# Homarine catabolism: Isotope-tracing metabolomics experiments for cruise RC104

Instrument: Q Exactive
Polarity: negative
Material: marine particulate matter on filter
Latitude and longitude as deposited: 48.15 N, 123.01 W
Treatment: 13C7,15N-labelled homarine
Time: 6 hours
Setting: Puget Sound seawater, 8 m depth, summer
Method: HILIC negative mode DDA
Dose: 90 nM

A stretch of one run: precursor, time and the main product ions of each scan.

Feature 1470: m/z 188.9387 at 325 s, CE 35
ions = [
    (56.995, 100),
    (59.984, 18),
    (61.987, 3),
    (65.913, 3),
    (83.049, 3),
    (106.040, 4),
    (109.029, 4),
    (114.963, 3),
    (147.067, 3),
    (153.019, 5),
    (162.959, 4),
    (171.066, 3),
    (182.807, 2),
    (188.939, 96)
]

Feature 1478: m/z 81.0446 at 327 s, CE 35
ions = [
    (64.018, 6),
    (65.013, 18),
    (81.045, 100)
]

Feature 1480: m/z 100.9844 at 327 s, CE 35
ions = [
    (56.995, 100),
    (58.029, 50),
    (60.992, 45),
    (63.927, 28),
    (67.067, 27),
    (68.988, 23),
    (84.950, 30)
]

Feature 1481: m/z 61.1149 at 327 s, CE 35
ions = [
    (60.992, 100)
]

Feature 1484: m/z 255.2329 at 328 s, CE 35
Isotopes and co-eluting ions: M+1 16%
ions = [
    (255.233, 100)
]

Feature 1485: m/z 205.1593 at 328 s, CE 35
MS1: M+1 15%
ions = [
    (56.995, 5),
    (59.984, 1),
    (61.987, 1),
    (79.956, 1),
    (107.035, 2),
    (125.017, 1),
    (166.054, 4),
    (189.128, 1),
    (205.159, 100)
]

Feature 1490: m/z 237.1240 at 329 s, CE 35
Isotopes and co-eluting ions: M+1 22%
ions = [
    (61.987, 1),
    (72.090, 1),
    (132.917, 1),
    (143.152, 1),
    (147.055, 1),
    (150.128, 1),
    (165.870, 1),
    (170.943, 1),
    (173.183, 1),
    (179.098, 1),
    (193.134, 7),
    (209.214, 1),
    (222.835, 1),
    (237.124, 100)
]

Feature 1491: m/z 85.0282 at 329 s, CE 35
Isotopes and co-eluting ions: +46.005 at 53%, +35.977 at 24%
ions = [
    (57.016, 7),
    (85.028, 100)
]

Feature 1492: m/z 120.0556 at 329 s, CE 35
ions = [
    (61.987, 6),
    (65.013, 3),
    (65.997, 4),
    (78.010, 2),
    (79.029, 4),
    (93.033, 2),
    (120.056, 100)
]

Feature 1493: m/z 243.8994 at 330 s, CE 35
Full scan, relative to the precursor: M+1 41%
ions = [
    (61.987, 100),
    (77.939, 2),
    (81.045, 2),
    (118.904, 2),
    (123.924, 2),
    (151.913, 3),
    (197.906, 26),
    (223.227, 4),
    (237.248, 2),
    (243.899, 25)
]

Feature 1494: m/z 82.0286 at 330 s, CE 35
ions = [
    (64.018, 5),
    (65.908, 3),
    (65.997, 9),
    (66.009, 10),
    (66.017, 4),
    (82.029, 100)
]

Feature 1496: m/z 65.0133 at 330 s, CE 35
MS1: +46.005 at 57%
ions = [
    (64.006, 2),
    (64.969, 1),
    (64.988, 1),
    (65.013, 100)
]

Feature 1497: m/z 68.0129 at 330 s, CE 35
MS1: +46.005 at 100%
ions = [
    (50.002, 32),
    (54.329, 1),
    (65.997, 3),
    (68.013, 100)
]

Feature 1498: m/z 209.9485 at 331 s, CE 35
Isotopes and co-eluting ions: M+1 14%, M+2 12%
ions = [
    (61.987, 100),
    (63.961, 2),
    (64.969, 3),
    (92.049, 1),
    (141.001, 13),
    (156.012, 12),
    (209.949, 47)
]

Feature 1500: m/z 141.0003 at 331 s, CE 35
ions = [
    (63.961, 100),
    (74.993, 84),
    (117.036, 17),
    (141.001, 83)
]

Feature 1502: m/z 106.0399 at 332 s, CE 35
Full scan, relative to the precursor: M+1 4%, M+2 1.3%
ions = [
    (59.995, 3),
    (64.018, 12),
    (65.013, 14),
    (77.905, 1),
    (88.898, 1),
    (106.040, 100)
]

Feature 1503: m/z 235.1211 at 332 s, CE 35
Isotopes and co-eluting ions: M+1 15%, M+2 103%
ions = [
    (61.987, 1),
    (74.925, 1),
    (149.096, 1),
    (177.092, 36),
    (190.099, 2),
    (203.071, 2),
    (207.139, 3),
    (216.103, 2),
    (217.087, 5),
    (217.111, 4),
    (218.095, 16),
    (220.098, 6),
    (220.147, 4),
    (235.121, 100)
]

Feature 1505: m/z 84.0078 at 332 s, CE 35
ions = [
    (56.528, 57),
    (57.033, 100),
    (58.374, 56),
    (60.686, 62),
    (61.786, 57),
    (64.098, 58),
    (64.649, 58),
    (67.868, 60),
    (68.400, 71),
    (71.454, 78),
    (75.376, 62),
    (81.147, 56)
]

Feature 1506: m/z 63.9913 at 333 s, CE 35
ions = [
    (63.961, 1),
    (63.991, 100)
]

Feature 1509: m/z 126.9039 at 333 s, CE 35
ions = [
    (126.904, 100)
]

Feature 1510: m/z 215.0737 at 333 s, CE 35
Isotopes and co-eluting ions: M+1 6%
ions = [
    (65.957, 10),
    (66.965, 20),
    (93.053, 4),
    (122.893, 4),
    (126.904, 3),
    (138.039, 2),
    (142.996, 4),
    (144.000, 4),
    (144.008, 5),
    (147.100, 8),
    (149.116, 13),
    (171.102, 2),
    (186.897, 4),
    (215.074, 100)
]

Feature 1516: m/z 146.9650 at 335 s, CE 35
ions = [
    (61.987, 100),
    (146.965, 1)
]

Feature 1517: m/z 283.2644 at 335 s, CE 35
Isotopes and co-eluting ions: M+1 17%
ions = [
    (283.264, 100)
]

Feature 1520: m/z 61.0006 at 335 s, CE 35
ions = [
    (60.992, 100)
]

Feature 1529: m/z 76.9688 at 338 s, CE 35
ions = [
    (59.966, 4),
    (59.984, 6),
    (76.969, 100)
]

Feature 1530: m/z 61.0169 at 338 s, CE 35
ions = [
    (60.992, 100)
]

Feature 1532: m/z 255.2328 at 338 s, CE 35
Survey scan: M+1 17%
ions = [
    (255.233, 100)
]

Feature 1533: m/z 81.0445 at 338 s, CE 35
ions = [
    (64.018, 5),
    (65.013, 17),
    (81.045, 100)
]

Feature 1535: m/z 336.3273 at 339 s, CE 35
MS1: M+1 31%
ions = [
    (58.029, 3),
    (61.987, 5),
    (64.031, 2),
    (78.086, 2),
    (112.153, 2),
    (181.225, 2),
    (201.933, 2),
    (220.139, 7),
    (274.881, 11),
    (317.891, 2),
    (318.889, 8),
    (336.328, 100)
]

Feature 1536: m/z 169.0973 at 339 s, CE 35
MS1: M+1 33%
ions = [
    (61.987, 8),
    (122.893, 25),
    (123.092, 6),
    (141.857, 5),
    (169.098, 100)
]

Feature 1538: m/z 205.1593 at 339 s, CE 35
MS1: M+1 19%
ions = [
    (56.995, 1),
    (61.987, 2),
    (125.017, 1),
    (166.054, 2),
    (189.128, 1),
    (205.159, 100)
]

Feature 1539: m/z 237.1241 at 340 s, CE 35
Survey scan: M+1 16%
ions = [
    (61.987, 1),
    (94.052, 1),
    (95.026, 1),
    (97.103, 1),
    (106.900, 1),
    (150.128, 1),
    (152.122, 1),
    (193.134, 6),
    (221.187, 1),
    (237.124, 100)
]

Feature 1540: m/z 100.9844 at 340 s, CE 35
ions = [
    (56.995, 100),
    (58.029, 39),
    (60.992, 51),
    (61.987, 42),
    (78.003, 39),
    (78.070, 44)
]

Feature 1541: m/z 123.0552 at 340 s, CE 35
ions = [
    (56.040, 9),
    (58.029, 17),
    (81.045, 86),
    (82.029, 27),
    (123.055, 100)
]

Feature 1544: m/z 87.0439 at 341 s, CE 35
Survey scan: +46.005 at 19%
ions = [
    (57.483, 3),
    (62.445, 3),
    (69.163, 4),
    (69.228, 3),
    (72.136, 4),
    (72.206, 5),
    (75.315, 5),
    (75.354, 4),
    (75.763, 3),
    (82.390, 3),
    (87.044, 100)
]

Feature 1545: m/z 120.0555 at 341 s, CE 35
ions = [
    (61.987, 12),
    (65.013, 5),
    (65.997, 3),
    (76.934, 3),
    (79.029, 3),
    (103.919, 3),
    (105.012, 3),
    (120.056, 100)
]

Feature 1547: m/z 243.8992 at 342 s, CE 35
ions = [
    (61.987, 100),
    (103.919, 1),
    (151.913, 2),
    (197.906, 26),
    (243.899, 31)
]

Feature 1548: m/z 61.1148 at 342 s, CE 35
ions = [
    (60.992, 100)
]

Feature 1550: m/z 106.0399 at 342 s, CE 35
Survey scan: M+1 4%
ions = [
    (59.995, 4),
    (64.018, 10),
    (65.013, 13),
    (79.029, 1),
    (103.919, 1),
    (106.040, 100)
]

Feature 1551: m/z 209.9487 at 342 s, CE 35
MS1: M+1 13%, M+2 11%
ions = [
    (61.987, 100),
    (141.001, 4),
    (156.012, 4),
    (209.949, 51)
]

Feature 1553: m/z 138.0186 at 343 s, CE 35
ions = [
    (68.917, 6),
    (75.026, 5),
    (89.866, 5),
    (96.056, 5),
    (108.021, 31),
    (112.924, 5),
    (128.043, 5),
    (138.019, 100)
]

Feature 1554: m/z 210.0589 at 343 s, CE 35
ions = [
    (61.987, 100),
    (141.001, 4),
    (156.012, 3),
    (210.059, 6)
]

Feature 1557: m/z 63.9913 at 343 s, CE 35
ions = [
    (63.991, 100)
]

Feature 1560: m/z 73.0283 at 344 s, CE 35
ions = [
    (60.627, 1),
    (69.342, 1),
    (73.028, 100)
]

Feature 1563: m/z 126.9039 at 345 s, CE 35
ions = [
    (126.904, 100)
]

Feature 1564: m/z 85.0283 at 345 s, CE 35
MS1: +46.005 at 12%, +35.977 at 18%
ions = [
    (56.974, 8),
    (78.019, 7),
    (85.028, 100)
]

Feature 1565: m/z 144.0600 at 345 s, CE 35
ions = [
    (61.987, 17),
    (65.013, 28),
    (65.966, 16),
    (65.997, 24),
    (74.882, 18),
    (99.925, 72),
    (116.950, 17),
    (118.040, 40),
    (127.076, 17),
    (140.102, 15),
    (144.056, 100)
]

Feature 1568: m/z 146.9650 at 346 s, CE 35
ions = [
    (61.987, 100)
]

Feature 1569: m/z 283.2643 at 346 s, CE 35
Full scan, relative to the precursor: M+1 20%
ions = [
    (218.233, 1),
    (283.264, 100)
]

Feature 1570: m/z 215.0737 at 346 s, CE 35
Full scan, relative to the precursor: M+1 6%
ions = [
    (65.957, 9),
    (66.965, 20),
    (92.049, 3),
    (93.053, 4),
    (122.893, 3),
    (126.904, 3),
    (138.039, 2),
    (142.996, 4),
    (144.000, 5),
    (144.008, 6),
    (147.100, 8),
    (149.116, 13),
    (186.897, 3),
    (215.074, 100)
]

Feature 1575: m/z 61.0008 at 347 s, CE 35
ions = [
    (60.992, 100)
]

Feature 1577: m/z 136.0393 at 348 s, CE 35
ions = [
    (61.987, 100),
    (65.997, 61),
    (67.029, 66),
    (75.018, 50),
    (86.951, 47),
    (95.024, 51),
    (109.040, 59),
    (118.040, 69),
    (136.039, 87)
]

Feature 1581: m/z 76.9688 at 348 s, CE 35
ions = [
    (59.966, 3),
    (59.984, 2),
    (76.969, 100)
]

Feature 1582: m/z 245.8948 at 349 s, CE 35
ions = [
    (61.987, 100),
    (63.991, 2),
    (90.874, 1),
    (130.164, 1),
    (153.908, 4),
    (199.901, 27),
    (219.846, 1),
    (233.858, 1),
    (245.895, 28)
]

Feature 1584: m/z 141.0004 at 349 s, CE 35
ions = [
    (63.961, 100),
    (70.895, 16),
    (74.993, 57),
    (84.889, 14),
    (93.033, 24),
    (96.929, 14),
    (141.001, 86)
]

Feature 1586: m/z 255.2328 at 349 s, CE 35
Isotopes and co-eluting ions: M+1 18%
ions = [
    (255.233, 100)
]

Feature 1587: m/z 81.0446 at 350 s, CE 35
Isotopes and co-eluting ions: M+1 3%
ions = [
    (64.018, 5),
    (65.013, 17),
    (81.045, 100)
]

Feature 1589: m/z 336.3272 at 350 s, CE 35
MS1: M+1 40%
ions = [
    (58.029, 3),
    (61.987, 5),
    (65.930, 2),
    (116.865, 2),
    (203.041, 2),
    (222.157, 5),
    (231.053, 2),
    (272.923, 2),
    (274.881, 8),
    (317.891, 3),
    (318.888, 6),
    (336.328, 100)
]

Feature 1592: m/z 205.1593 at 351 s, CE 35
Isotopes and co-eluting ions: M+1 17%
ions = [
    (56.995, 1),
    (61.987, 2),
    (119.978, 1),
    (166.054, 2),
    (189.128, 1),
    (205.159, 100)
]

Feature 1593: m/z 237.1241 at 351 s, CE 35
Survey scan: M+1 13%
ions = [
    (53.933, 1),
    (72.035, 1),
    (116.153, 1),
    (126.149, 1),
    (144.896, 1),
    (150.127, 1),
    (193.134, 7),
    (213.929, 1),
    (221.121, 1),
    (221.188, 2),
    (221.199, 1),
    (237.124, 100)
]
